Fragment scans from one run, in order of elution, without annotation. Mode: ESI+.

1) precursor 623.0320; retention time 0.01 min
m/z (Th) | intensity
540.0038 | 1.000
623.0319 | 0.997
477.9861 | 0.374
558.0139 | 0.321
475.9890 | 0.236
393.9653 | 0.222
455.9831 | 0.161
415.9661 | 0.159
413.9711 | 0.140
331.9439 | 0.116
541.0099 | 0.097
351.9527 | 0.092
289.9312 | 0.072
287.9351 | 0.056
353.9488 | 0.054
457.9802 | 0.050
125.9668 | 0.048
373.9559 | 0.047

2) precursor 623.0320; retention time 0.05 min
m/z (Th) | intensity
623.0320 | 1.000
540.0032 | 0.713
477.9867 | 0.262
558.0162 | 0.226
393.9642 | 0.159
455.9832 | 0.152
475.9908 | 0.132
415.9676 | 0.112
413.9709 | 0.106
331.9433 | 0.083
541.0054 | 0.070
351.9522 | 0.065
289.9295 | 0.042
478.9865 | 0.036

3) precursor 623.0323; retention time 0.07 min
m/z (Th) | intensity
623.0312 | 1.000
540.0033 | 0.895
477.9851 | 0.305
558.0155 | 0.280
475.9892 | 0.230
455.9830 | 0.175
393.9630 | 0.172
415.9664 | 0.121
413.9710 | 0.088
331.9455 | 0.086
541.0058 | 0.082
289.9293 | 0.073
351.9514 | 0.057
457.9815 | 0.046
373.9552 | 0.044
353.9453 | 0.044

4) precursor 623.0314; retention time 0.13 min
m/z (Th) | intensity
623.0311 | 1.000
540.0031 | 0.794
477.9843 | 0.303
558.0161 | 0.259
475.9896 | 0.157
393.9620 | 0.155
455.9832 | 0.143
413.9706 | 0.117
415.9666 | 0.089
541.0052 | 0.085
351.9507 | 0.077
331.9443 | 0.076
457.9809 | 0.054
353.9476 | 0.044
289.9329 | 0.042
333.9336 | 0.037

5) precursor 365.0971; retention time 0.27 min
m/z (Th) | intensity
365.0969 | 1.000
236.1338 | 0.570
203.0346 | 0.359
237.1373 | 0.074
142.9959 | 0.029
204.0366 | 0.023
130.0730 | 0.018
230.1245 | 0.018
161.0081 | 0.018

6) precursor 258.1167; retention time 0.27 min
m/z (Th) | intensity
171.0424 | 1.000
124.0143 | 0.531
155.0458 | 0.100
124.9748 | 0.082
104.0796 | 0.070
184.0538 | 0.062
172.0452 | 0.043
258.1172 | 0.037

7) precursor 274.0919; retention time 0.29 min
m/z (Th) | intensity
187.0174 | 1.000
142.9957 | 0.167
274.0930 | 0.154
161.0090 | 0.092
230.1236 | 0.086
175.0997 | 0.056
189.0171 | 0.048
200.0692 | 0.039
212.1112 | 0.038
203.0234 | 0.030

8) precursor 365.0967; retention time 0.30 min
m/z (Th) | intensity
365.0970 | 1.000
236.1337 | 0.561
203.0345 | 0.351
237.1379 | 0.047
142.9944 | 0.036
281.1354 | 0.032
230.1225 | 0.030
164.0871 | 0.026
130.0732 | 0.025
161.0083 | 0.021
204.0371 | 0.021
86.0660 | 0.019

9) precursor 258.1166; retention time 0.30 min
m/z (Th) | intensity
124.0142 | 1.000
171.0424 | 0.380
124.9749 | 0.312
104.0797 | 0.205
184.0539 | 0.198
86.0668 | 0.092
125.0175 | 0.069
166.0413 | 0.042
98.9567 | 0.038
155.0456 | 0.038

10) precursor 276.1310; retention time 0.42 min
m/z (Th) | intensity
230.1229 | 1.000
212.1105 | 0.460
86.0669 | 0.345
258.1199 | 0.310
161.0459 | 0.244
132.0778 | 0.214
112.0126 | 0.164
87.0017 | 0.141
143.0345 | 0.126
128.0822 | 0.125
98.0687 | 0.119
88.0099 | 0.100
231.1258 | 0.089
276.1307 | 0.087
96.9997 | 0.087
164.0858 | 0.081
127.0128 | 0.072
210.0955 | 0.071

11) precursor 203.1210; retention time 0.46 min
m/z (Th) | intensity
86.0670 | 1.000
158.0964 | 0.295
98.0676 | 0.209
132.0769 | 0.118
88.0111 | 0.095
156.1153 | 0.080
69.0386 | 0.076
102.0290 | 0.071
142.1001 | 0.066
174.0565 | 0.060
159.1015 | 0.059
130.0400 | 0.056
128.0460 | 0.045
97.9944 | 0.043
84.0148 | 0.041
124.0505 | 0.036
84.0510 | 0.035

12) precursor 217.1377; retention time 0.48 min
m/z (Th) | intensity
72.0492 | 1.000
116.0446 | 0.435
86.0670 | 0.281
70.0334 | 0.161
132.0775 | 0.091
124.0504 | 0.058
88.0104 | 0.056
128.0830 | 0.044
73.0513 | 0.044
97.9943 | 0.041
98.0681 | 0.034
173.1088 | 0.031

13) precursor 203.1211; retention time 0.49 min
m/z (Th) | intensity
86.0668 | 1.000
158.0958 | 0.539
98.0685 | 0.249
132.0766 | 0.179
156.1166 | 0.087
88.0104 | 0.069
84.0132 | 0.063
174.0567 | 0.057
142.0998 | 0.056
128.0462 | 0.054
69.0376 | 0.051
87.0719 | 0.049
116.0421 | 0.048
159.0980 | 0.044
142.0629 | 0.043
140.0845 | 0.039
128.0826 | 0.031

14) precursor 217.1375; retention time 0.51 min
m/z (Th) | intensity
72.0493 | 1.000
86.0672 | 0.518
116.0445 | 0.427
70.0337 | 0.132
132.0772 | 0.110
173.1084 | 0.062
88.0098 | 0.062
124.0505 | 0.051
90.0263 | 0.043
128.0818 | 0.038
118.0603 | 0.038
144.0791 | 0.035
73.0540 | 0.034
98.0686 | 0.033
97.9946 | 0.032
142.0623 | 0.031
184.0762 | 0.030

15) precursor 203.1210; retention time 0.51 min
m/z (Th) | intensity
86.0672 | 1.000
158.0957 | 0.370
132.0781 | 0.217
98.0687 | 0.184
156.1158 | 0.070
69.0380 | 0.049
142.0284 | 0.040
102.0270 | 0.039
116.0443 | 0.035
142.0999 | 0.034
174.0596 | 0.032

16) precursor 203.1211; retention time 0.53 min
m/z (Th) | intensity
86.0671 | 1.000
158.0956 | 0.379
132.0769 | 0.223
98.0684 | 0.133
156.1146 | 0.068
88.0096 | 0.058
69.0383 | 0.048
116.0445 | 0.046
84.0149 | 0.045
159.0994 | 0.034

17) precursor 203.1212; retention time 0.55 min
m/z (Th) | intensity
86.0671 | 1.000
158.0956 | 0.376
132.0774 | 0.234
98.0688 | 0.105
156.1159 | 0.089
88.0099 | 0.060
102.0265 | 0.050
157.1139 | 0.036
69.0392 | 0.034
112.0858 | 0.032

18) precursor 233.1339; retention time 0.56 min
m/z (Th) | intensity
86.0671 | 1.000
74.0289 | 0.429
84.9985 | 0.344
186.0928 | 0.236
132.0774 | 0.214
130.0251 | 0.183
120.0558 | 0.168
144.0422 | 0.119
142.0995 | 0.106
187.1266 | 0.091
69.0389 | 0.077
103.0266 | 0.064
169.1132 | 0.056
118.0226 | 0.042
87.0704 | 0.041
84.0143 | 0.038
187.0951 | 0.036
128.0844 | 0.034

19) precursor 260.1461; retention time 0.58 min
m/z (Th) | intensity
84.0146 | 1.000
86.0668 | 0.614
132.0776 | 0.435
197.1095 | 0.393
242.1346 | 0.312
83.0304 | 0.274
129.0413 | 0.168
196.1245 | 0.137
102.0280 | 0.068
171.0420 | 0.064
243.1209 | 0.058
101.0431 | 0.056
136.0369 | 0.055
152.0842 | 0.051
214.1284 | 0.049
141.0423 | 0.045
198.0984 | 0.039
124.9731 | 0.036

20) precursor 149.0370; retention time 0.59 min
m/z (Th) | intensity
103.0268 | 1.000
77.0075 | 0.318
105.0170 | 0.298
79.0232 | 0.249
95.0212 | 0.186
91.0252 | 0.167
104.0307 | 0.111
123.9891 | 0.074
84.0168 | 0.071
106.0203 | 0.069
93.0414 | 0.061
120.0562 | 0.046
80.0277 | 0.042
98.9488 | 0.040
78.0167 | 0.038

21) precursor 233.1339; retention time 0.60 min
m/z (Th) | intensity
86.0669 | 1.000
74.0289 | 0.382
84.9988 | 0.371
120.0552 | 0.237
186.0931 | 0.228
130.0259 | 0.198
132.0770 | 0.183
144.0423 | 0.107
187.1234 | 0.099
69.0385 | 0.077
142.0980 | 0.071
84.0146 | 0.069
187.0934 | 0.048
144.0777 | 0.046
188.1091 | 0.044
169.1132 | 0.044
118.0244 | 0.043
128.0820 | 0.041

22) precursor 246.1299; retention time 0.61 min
m/z (Th) | intensity
141.0788 | 1.000
109.9967 | 0.676
113.0811 | 0.587
166.0645 | 0.548
86.0667 | 0.333
97.9957 | 0.149
124.0138 | 0.139
212.0747 | 0.126
120.0554 | 0.122
87.0257 | 0.115
85.0097 | 0.095
155.0959 | 0.086
132.0774 | 0.076
187.0872 | 0.073
112.0246 | 0.073
142.0807 | 0.065
88.0106 | 0.061
69.0376 | 0.060

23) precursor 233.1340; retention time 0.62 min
m/z (Th) | intensity
86.0669 | 1.000
74.0288 | 0.491
84.9988 | 0.482
120.0549 | 0.238
132.0780 | 0.222
186.0927 | 0.192
130.0254 | 0.121
187.1265 | 0.089
69.0374 | 0.089
144.0422 | 0.069
103.0269 | 0.062
84.0517 | 0.048
87.0718 | 0.048
142.0989 | 0.048
128.0823 | 0.042
72.0489 | 0.041
84.0160 | 0.040
143.0954 | 0.038

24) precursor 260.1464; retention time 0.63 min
m/z (Th) | intensity
84.0147 | 1.000
86.0669 | 0.769
197.1099 | 0.426
132.0780 | 0.424
242.1341 | 0.401
83.0303 | 0.303
196.1252 | 0.188
129.0408 | 0.141
102.0274 | 0.095
171.0422 | 0.079
243.1246 | 0.060
133.0801 | 0.049
141.0432 | 0.043
214.1275 | 0.038
101.0420 | 0.036
152.0847 | 0.036
198.0950 | 0.034
130.0258 | 0.033

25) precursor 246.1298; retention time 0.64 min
m/z (Th) | intensity
141.0787 | 1.000
113.0811 | 0.560
109.9970 | 0.542
166.0649 | 0.447
86.0669 | 0.356
124.0149 | 0.167
132.0772 | 0.133
87.0263 | 0.109
187.0880 | 0.104
97.9955 | 0.101
212.0744 | 0.100
85.0101 | 0.093
112.0241 | 0.074
142.0834 | 0.070
183.0923 | 0.062
88.0102 | 0.055
155.0953 | 0.054
156.0795 | 0.051

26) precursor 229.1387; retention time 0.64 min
m/z (Th) | intensity
86.0665 | 1.000
70.0336 | 0.584
116.0449 | 0.513
84.9991 | 0.283
69.0384 | 0.071
141.0791 | 0.070
186.0914 | 0.064
113.0816 | 0.058
109.9970 | 0.056
229.1400 | 0.053
169.0877 | 0.051
110.0451 | 0.051
132.0767 | 0.043
173.0604 | 0.042
84.0496 | 0.035
74.0288 | 0.033

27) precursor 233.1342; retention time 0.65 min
m/z (Th) | intensity
86.0672 | 1.000
74.0292 | 0.532
84.9985 | 0.526
120.0552 | 0.239
132.0771 | 0.196
186.0933 | 0.064
187.1247 | 0.063
144.0786 | 0.058
69.0385 | 0.057
169.1127 | 0.052
103.0273 | 0.049
98.9483 | 0.048
142.0997 | 0.043
173.0595 | 0.042
84.0144 | 0.041
130.0264 | 0.040
144.0423 | 0.034
87.0692 | 0.031

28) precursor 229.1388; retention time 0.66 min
m/z (Th) | intensity
86.0670 | 1.000
70.0335 | 0.827
116.0448 | 0.540
84.9989 | 0.270
186.0913 | 0.077
229.1384 | 0.067
74.0283 | 0.061
141.0794 | 0.061
169.0892 | 0.059
71.0362 | 0.052
113.0802 | 0.050
72.0494 | 0.041
144.0794 | 0.039
132.0790 | 0.039
109.9967 | 0.037
69.0364 | 0.030

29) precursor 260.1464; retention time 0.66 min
m/z (Th) | intensity
84.0146 | 1.000
86.0672 | 0.694
132.0777 | 0.444
197.1097 | 0.394
242.1345 | 0.350
83.0304 | 0.272
196.1249 | 0.158
102.0278 | 0.110
129.0414 | 0.109
171.0427 | 0.079
101.0426 | 0.070
243.1183 | 0.064
152.0853 | 0.057
214.1267 | 0.053
85.0175 | 0.043
141.0423 | 0.041
87.0694 | 0.035
198.1120 | 0.033

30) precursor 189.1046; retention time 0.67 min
m/z (Th) | intensity
86.0671 | 1.000
118.0387 | 0.241
143.0514 | 0.162
132.0772 | 0.140
144.0561 | 0.103
117.0310 | 0.068
84.0516 | 0.065
69.0384 | 0.049
170.0372 | 0.038
91.0249 | 0.036
142.0430 | 0.035

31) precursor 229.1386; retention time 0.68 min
m/z (Th) | intensity
86.0670 | 1.000
70.0332 | 0.696
116.0448 | 0.465
84.9989 | 0.265
69.0384 | 0.100
72.0490 | 0.076
74.0289 | 0.071
229.1384 | 0.036
87.0708 | 0.031

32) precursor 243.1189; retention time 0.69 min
m/z (Th) | intensity
86.0664 | 1.000
84.0147 | 0.895
141.0786 | 0.674
113.0815 | 0.536
109.9960 | 0.465
166.0651 | 0.361
132.0777 | 0.357
83.0303 | 0.322
113.0089 | 0.233
124.0151 | 0.227
97.9946 | 0.171
84.9991 | 0.168
88.0112 | 0.162
98.9476 | 0.151
112.0235 | 0.149
224.0746 | 0.144
151.0583 | 0.136
84.0519 | 0.131

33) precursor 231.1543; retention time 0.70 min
m/z (Th) | intensity
86.0668 | 1.000
84.9987 | 0.446
70.0334 | 0.391
116.0449 | 0.324
74.0291 | 0.220
72.0488 | 0.182
132.0776 | 0.097
69.0379 | 0.085
144.0782 | 0.040
87.0703 | 0.033

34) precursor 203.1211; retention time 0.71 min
m/z (Th) | intensity
118.0393 | 1.000
146.0371 | 0.847
143.0497 | 0.417
144.0576 | 0.373
132.0567 | 0.265
142.0419 | 0.224
170.0391 | 0.175
115.0283 | 0.171
159.0698 | 0.153
130.0406 | 0.151
117.0331 | 0.132
188.0510 | 0.128
86.0670 | 0.100
91.0256 | 0.076
147.0403 | 0.048
119.0421 | 0.036
155.0376 | 0.031

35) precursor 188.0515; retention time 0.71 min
m/z (Th) | intensity
118.0394 | 1.000
143.0497 | 0.741
115.0281 | 0.358
146.0368 | 0.279
144.0567 | 0.235
142.0422 | 0.225
91.0257 | 0.189
117.0331 | 0.130
170.0391 | 0.097
155.0383 | 0.059
86.0672 | 0.055
116.0335 | 0.053
119.0419 | 0.046
127.0286 | 0.034

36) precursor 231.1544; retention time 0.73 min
m/z (Th) | intensity
86.0668 | 1.000
70.0334 | 0.313
84.9988 | 0.293
116.0445 | 0.278
72.0491 | 0.263
74.0287 | 0.107
69.0375 | 0.070
132.0777 | 0.063
87.0699 | 0.037

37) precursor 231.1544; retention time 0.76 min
m/z (Th) | intensity
86.0668 | 1.000
72.0495 | 0.304
84.9988 | 0.282
70.0335 | 0.277
116.0449 | 0.270
69.0380 | 0.089
74.0289 | 0.072
132.0775 | 0.052
87.0701 | 0.036

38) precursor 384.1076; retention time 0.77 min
m/z (Th) | intensity
252.0584 | 1.000
162.0560 | 0.232
234.0465 | 0.167
188.0453 | 0.145
136.0382 | 0.142
192.0329 | 0.131
253.0607 | 0.119
206.0491 | 0.091
120.0551 | 0.062
146.0372 | 0.044
301.1063 | 0.042

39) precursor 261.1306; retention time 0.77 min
m/z (Th) | intensity
84.0146 | 1.000
86.0669 | 0.658
132.0780 | 0.419
197.1104 | 0.400
102.0273 | 0.316
158.0964 | 0.202
128.0821 | 0.080
141.0425 | 0.068
144.0559 | 0.059
218.1215 | 0.054
84.9994 | 0.052
133.0817 | 0.049
243.1186 | 0.045
152.0860 | 0.043
88.0091 | 0.042
198.1133 | 0.040
170.0990 | 0.040
188.0496 | 0.039

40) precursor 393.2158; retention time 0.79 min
m/z (Th) | intensity
230.1230 | 1.000
309.1695 | 0.927
357.1937 | 0.360
216.1062 | 0.337
164.0858 | 0.327
212.1105 | 0.311
188.0514 | 0.243
339.1801 | 0.207
196.1150 | 0.199
355.1786 | 0.170
150.0686 | 0.163
198.0939 | 0.159
310.1721 | 0.154
311.1509 | 0.152
86.0670 | 0.147
307.1544 | 0.118
231.1542 | 0.115
196.0793 | 0.114

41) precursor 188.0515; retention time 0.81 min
m/z (Th) | intensity
118.0394 | 1.000
143.0497 | 0.694
115.0281 | 0.363
146.0371 | 0.354
144.0570 | 0.279
142.0421 | 0.249
91.0254 | 0.185
117.0324 | 0.162
170.0393 | 0.103
116.0337 | 0.075
119.0429 | 0.061
155.0383 | 0.043

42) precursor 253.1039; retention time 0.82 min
m/z (Th) | intensity
120.0552 | 1.000
166.0652 | 0.190
132.0560 | 0.152
121.0577 | 0.070
103.0262 | 0.064
149.0389 | 0.041
105.0426 | 0.038
162.0708 | 0.036
131.0252 | 0.035
146.0740 | 0.033

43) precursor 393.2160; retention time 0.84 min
m/z (Th) | intensity
230.1229 | 1.000
309.1695 | 0.954
164.0863 | 0.418
357.1922 | 0.380
212.1104 | 0.296
216.1062 | 0.286
150.0693 | 0.208
339.1821 | 0.193
198.0939 | 0.188
310.1729 | 0.164
196.1146 | 0.163
355.1776 | 0.161
188.0518 | 0.144
231.1259 | 0.143
86.0666 | 0.138
263.1620 | 0.128
194.0993 | 0.121
307.1533 | 0.097

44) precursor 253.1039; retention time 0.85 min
m/z (Th) | intensity
120.0552 | 1.000
166.0657 | 0.182
132.0565 | 0.111
121.0582 | 0.065
103.0269 | 0.061
144.0573 | 0.043
105.0441 | 0.034
149.0383 | 0.032

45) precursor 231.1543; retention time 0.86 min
m/z (Th) | intensity
86.0669 | 1.000
116.0446 | 0.722
70.0335 | 0.482
72.0494 | 0.458
69.0377 | 0.083
132.0773 | 0.054
87.0716 | 0.048
117.0467 | 0.039

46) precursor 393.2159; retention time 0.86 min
m/z (Th) | intensity
230.1228 | 1.000
309.1699 | 0.979
164.0856 | 0.455
357.1931 | 0.356
216.1063 | 0.312
212.1108 | 0.293
339.1806 | 0.207
150.0690 | 0.204
196.1146 | 0.190
310.1729 | 0.181
188.0517 | 0.157
231.1260 | 0.135
198.0943 | 0.134
355.1764 | 0.131
86.0663 | 0.117
196.0778 | 0.112
263.1617 | 0.111
231.1540 | 0.103

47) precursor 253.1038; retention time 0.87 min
m/z (Th) | intensity
120.0552 | 1.000
166.0643 | 0.152
132.0569 | 0.132
103.0275 | 0.071
121.0583 | 0.066
105.0415 | 0.045
131.0231 | 0.042
146.0746 | 0.036
144.0573 | 0.031
133.0614 | 0.031

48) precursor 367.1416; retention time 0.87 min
m/z (Th) | intensity
188.0520 | 1.000
146.0372 | 0.500
144.0582 | 0.308
156.0583 | 0.276
229.0810 | 0.208
365.0980 | 0.155
332.1020 | 0.151
130.0406 | 0.150
132.0569 | 0.140
168.0590 | 0.136
218.0496 | 0.132
276.1098 | 0.121
189.0542 | 0.111
183.0710 | 0.105
258.0996 | 0.105
230.0657 | 0.104
170.0397 | 0.103
118.0387 | 0.099

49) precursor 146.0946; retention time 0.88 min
m/z (Th) | intensity
91.0254 | 1.000
117.0321 | 0.874
118.0386 | 0.541
143.0495 | 0.311
115.0280 | 0.267
144.0572 | 0.235
86.0663 | 0.105
116.0322 | 0.097
90.0162 | 0.094
92.0291 | 0.082
89.0091 | 0.065
142.0428 | 0.057
127.0267 | 0.051
119.0419 | 0.050
65.0073 | 0.044
105.0168 | 0.037
77.0085 | 0.036
108.9948 | 0.032

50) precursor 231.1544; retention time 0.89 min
m/z (Th) | intensity
86.0670 | 1.000
116.0447 | 0.806
72.0494 | 0.602
70.0333 | 0.470
69.0377 | 0.079
132.0775 | 0.060
87.0708 | 0.039

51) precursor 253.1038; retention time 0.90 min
m/z (Th) | intensity
120.0551 | 1.000
132.0558 | 0.280
166.0658 | 0.166
121.0579 | 0.086
103.0269 | 0.077
105.0421 | 0.056
130.0401 | 0.044
146.0732 | 0.037
112.0132 | 0.034
146.0371 | 0.034
144.0580 | 0.032

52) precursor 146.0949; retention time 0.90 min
m/z (Th) | intensity
91.0254 | 1.000
117.0321 | 0.615
118.0387 | 0.595
144.0562 | 0.307
143.0503 | 0.298
115.0279 | 0.217
86.0666 | 0.097
116.0296 | 0.086
90.0172 | 0.061
127.0286 | 0.049
92.0299 | 0.049
119.0458 | 0.047
128.0246 | 0.040
142.0394 | 0.037
89.0087 | 0.035
65.0059 | 0.033

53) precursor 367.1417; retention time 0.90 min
m/z (Th) | intensity
188.0509 | 1.000
146.0369 | 0.612
229.0806 | 0.352
156.0585 | 0.343
144.0576 | 0.294
332.1026 | 0.222
130.0407 | 0.180
365.0960 | 0.174
170.0399 | 0.133
168.0605 | 0.129
258.0971 | 0.122
183.0716 | 0.119
189.0555 | 0.119
276.1073 | 0.114
110.0443 | 0.108
147.0403 | 0.105
132.0557 | 0.103
230.0674 | 0.099

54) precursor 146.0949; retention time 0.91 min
m/z (Th) | intensity
91.0254 | 1.000
117.0319 | 0.699
118.0398 | 0.600
144.0569 | 0.315
143.0492 | 0.280
115.0278 | 0.189
86.0664 | 0.096
116.0318 | 0.085
90.0174 | 0.075
127.0285 | 0.071
142.0419 | 0.050
89.0109 | 0.044
119.0447 | 0.042
92.0281 | 0.040
103.0258 | 0.035

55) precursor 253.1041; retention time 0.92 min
m/z (Th) | intensity
132.0562 | 1.000
120.0548 | 0.980
146.0738 | 0.178
130.0423 | 0.166
133.0588 | 0.150
178.0664 | 0.149
105.0425 | 0.147
121.0584 | 0.096
166.0663 | 0.092
117.0317 | 0.085
103.0269 | 0.082
146.0365 | 0.073
192.0705 | 0.071
93.0391 | 0.065
131.0265 | 0.061
199.1321 | 0.054
123.0579 | 0.054
110.0444 | 0.053

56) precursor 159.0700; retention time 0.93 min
m/z (Th) | intensity
130.0406 | 1.000
117.0315 | 0.976
132.0567 | 0.809
115.0285 | 0.432
142.0413 | 0.273
118.0384 | 0.152
159.0694 | 0.145
140.0255 | 0.136
116.0246 | 0.116
131.0471 | 0.101
143.0481 | 0.097
157.0551 | 0.061
134.0344 | 0.059
105.0421 | 0.058
133.0569 | 0.047
90.0157 | 0.043
72.0488 | 0.037
103.0274 | 0.036

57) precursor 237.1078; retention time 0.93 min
m/z (Th) | intensity
120.0551 | 1.000
132.0562 | 0.607
105.0422 | 0.186
192.0830 | 0.181
166.0654 | 0.141
117.0316 | 0.136
130.0402 | 0.129
103.0270 | 0.096
133.0600 | 0.075
121.0600 | 0.074
119.0472 | 0.074
218.1740 | 0.073
135.0579 | 0.060
131.0247 | 0.060
115.0279 | 0.059

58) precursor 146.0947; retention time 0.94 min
m/z (Th) | intensity
91.0251 | 1.000
117.0319 | 0.632
118.0390 | 0.524
144.0574 | 0.378
143.0496 | 0.333
115.0273 | 0.247
86.0664 | 0.094
90.0171 | 0.079
116.0291 | 0.067
89.0083 | 0.064
92.0296 | 0.064
128.0241 | 0.063
142.0435 | 0.056
119.0432 | 0.043
127.0295 | 0.042
65.0055 | 0.039

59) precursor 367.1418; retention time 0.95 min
m/z (Th) | intensity
188.0518 | 1.000
146.0372 | 0.755
144.0572 | 0.381
229.0806 | 0.334
156.0591 | 0.272
130.0406 | 0.268
332.1027 | 0.255
132.0565 | 0.167
110.0433 | 0.164
189.0540 | 0.163
365.0995 | 0.161
183.0723 | 0.160
120.0546 | 0.151
168.0601 | 0.123
170.0395 | 0.122
147.0392 | 0.120
178.0542 | 0.119
258.0999 | 0.112

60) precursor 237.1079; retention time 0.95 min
m/z (Th) | intensity
120.0554 | 1.000
132.0565 | 0.626
105.0430 | 0.186
130.0406 | 0.153
192.0834 | 0.131
166.0645 | 0.111
119.0472 | 0.081
103.0270 | 0.080
218.1725 | 0.078
117.0322 | 0.074
121.0587 | 0.065
133.0590 | 0.045
131.0244 | 0.038
115.0286 | 0.035
107.0223 | 0.031

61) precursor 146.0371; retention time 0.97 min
m/z (Th) | intensity
91.0252 | 1.000
117.0320 | 0.699
118.0396 | 0.616
144.0573 | 0.446
143.0497 | 0.273
146.0367 | 0.195
115.0280 | 0.178
116.0283 | 0.094
90.0180 | 0.064
89.0100 | 0.058
119.0435 | 0.053
92.0307 | 0.051
86.0660 | 0.035

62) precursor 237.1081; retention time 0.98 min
m/z (Th) | intensity
120.0554 | 1.000
132.0566 | 0.550
105.0426 | 0.135
130.0406 | 0.132
192.0826 | 0.126
166.0654 | 0.114
103.0284 | 0.077
117.0310 | 0.075
119.0475 | 0.066
121.0588 | 0.054
218.1732 | 0.051
131.0251 | 0.047
133.0622 | 0.043
107.0232 | 0.034
91.0245 | 0.033
135.0557 | 0.031

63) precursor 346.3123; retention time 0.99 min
m/z (Th) | intensity
346.3117 | 1.000
112.0859 | 0.576
329.2849 | 0.341
232.1903 | 0.212
136.0517 | 0.149
247.2025 | 0.103
201.1052 | 0.090
183.0935 | 0.069
330.2887 | 0.067
84.0518 | 0.065
275.2345 | 0.046
144.0422 | 0.040
113.0894 | 0.039
86.0669 | 0.034
146.0365 | 0.033
119.0245 | 0.031
84.0146 | 0.029
72.0496 | 0.028

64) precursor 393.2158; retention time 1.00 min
m/z (Th) | intensity
230.1229 | 1.000
309.1693 | 0.910
216.1064 | 0.522
150.0687 | 0.391
164.0858 | 0.346
212.1108 | 0.334
357.1932 | 0.309
198.0938 | 0.224
307.1541 | 0.221
339.1808 | 0.189
355.1771 | 0.189
310.1725 | 0.162
182.0978 | 0.151
188.0515 | 0.143
263.1616 | 0.128
231.1265 | 0.125
231.1541 | 0.106
86.0668 | 0.103

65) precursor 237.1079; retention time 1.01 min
m/z (Th) | intensity
120.0555 | 1.000
132.0564 | 0.564
105.0430 | 0.237
192.0835 | 0.149
166.0654 | 0.142
130.0401 | 0.093
119.0473 | 0.093
121.0584 | 0.089
218.1710 | 0.083
103.0271 | 0.072
117.0316 | 0.069
135.0585 | 0.042
133.0596 | 0.036
98.9473 | 0.036
131.0474 | 0.032
91.0251 | 0.031

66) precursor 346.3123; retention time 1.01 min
m/z (Th) | intensity
346.3115 | 1.000
112.0857 | 0.555
329.2839 | 0.318
232.1896 | 0.166
136.0514 | 0.146
84.0521 | 0.090
247.2040 | 0.078
275.2341 | 0.074
201.1056 | 0.074
330.2865 | 0.069
183.0928 | 0.056
72.0494 | 0.033
113.0893 | 0.028
156.0781 | 0.027
144.0425 | 0.026
218.1736 | 0.024
102.0271 | 0.024
137.0529 | 0.021

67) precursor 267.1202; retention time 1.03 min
m/z (Th) | intensity
120.0553 | 1.000
136.0377 | 0.687
166.0645 | 0.232
74.0290 | 0.185
146.0374 | 0.127
137.0400 | 0.100
137.0214 | 0.090
91.0261 | 0.088
121.0585 | 0.080
131.0238 | 0.078
188.0523 | 0.067
103.0268 | 0.059
121.0022 | 0.056
131.0605 | 0.047
167.0673 | 0.047
175.0945 | 0.044
185.1118 | 0.042
149.0361 | 0.037

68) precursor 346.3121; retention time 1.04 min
m/z (Th) | intensity
346.3118 | 1.000
112.0857 | 0.503
329.2843 | 0.338
232.1903 | 0.219
136.0517 | 0.151
330.2890 | 0.094
247.2018 | 0.084
84.0517 | 0.079
201.1057 | 0.070
183.0947 | 0.060
275.2358 | 0.055
113.0875 | 0.037
218.1733 | 0.035
233.1941 | 0.035
72.0486 | 0.032
91.0254 | 0.031
144.0424 | 0.029
102.0276 | 0.028

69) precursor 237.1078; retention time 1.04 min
m/z (Th) | intensity
120.0556 | 1.000
132.0567 | 0.657
218.1723 | 0.186
105.0424 | 0.174
192.0830 | 0.163
117.0321 | 0.138
133.0585 | 0.117
166.0655 | 0.110
130.0406 | 0.101
107.0230 | 0.084
103.0275 | 0.084
135.0570 | 0.070
115.0299 | 0.063
121.0589 | 0.055
119.0476 | 0.053
108.0190 | 0.044
190.1019 | 0.044
145.0784 | 0.044

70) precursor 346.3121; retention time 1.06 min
m/z (Th) | intensity
346.3120 | 1.000
112.0859 | 0.608
329.2850 | 0.366
232.1901 | 0.172
136.0517 | 0.096
247.2023 | 0.095
84.0507 | 0.085
330.2876 | 0.067
275.2370 | 0.048
201.1052 | 0.045
233.1938 | 0.040
113.0890 | 0.032
129.0778 | 0.031
258.2077 | 0.030
72.0493 | 0.025
183.0962 | 0.023
91.0239 | 0.021
218.1780 | 0.021

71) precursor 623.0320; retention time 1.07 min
m/z (Th) | intensity
623.0313 | 1.000
540.0032 | 0.901
477.9837 | 0.336
558.0150 | 0.307
475.9889 | 0.178
393.9642 | 0.176
455.9830 | 0.151
413.9694 | 0.123
415.9643 | 0.116
541.0059 | 0.091
331.9428 | 0.086
351.9529 | 0.076

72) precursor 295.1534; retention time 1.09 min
m/z (Th) | intensity
164.0719 | 1.000
136.0381 | 0.448
120.0555 | 0.139
165.0740 | 0.082
86.0668 | 0.059
166.0655 | 0.040

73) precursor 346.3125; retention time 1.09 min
m/z (Th) | intensity
346.3123 | 1.000
112.0857 | 0.693
329.2853 | 0.387
232.1891 | 0.211
247.2016 | 0.087
84.0509 | 0.086
330.2874 | 0.054
275.2350 | 0.045
113.0884 | 0.045
233.1955 | 0.035
344.2969 | 0.033
136.0518 | 0.032
116.0446 | 0.022
248.2068 | 0.021

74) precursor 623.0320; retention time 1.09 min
m/z (Th) | intensity
623.0316 | 1.000
540.0034 | 0.930
477.9848 | 0.383
558.0172 | 0.295
393.9641 | 0.180
475.9919 | 0.176
455.9829 | 0.153
541.0082 | 0.129
415.9657 | 0.122
413.9703 | 0.118
331.9432 | 0.093
289.9313 | 0.068
457.9767 | 0.060
351.9485 | 0.052

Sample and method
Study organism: Several mushrooms species
MS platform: impact HD
Sample: extract: methanol; material: mushroom fruiting body tissue; setting: wild collected, mushroom festival, rural
Project: Mount Pisgah Mushrooms 2019 Samples
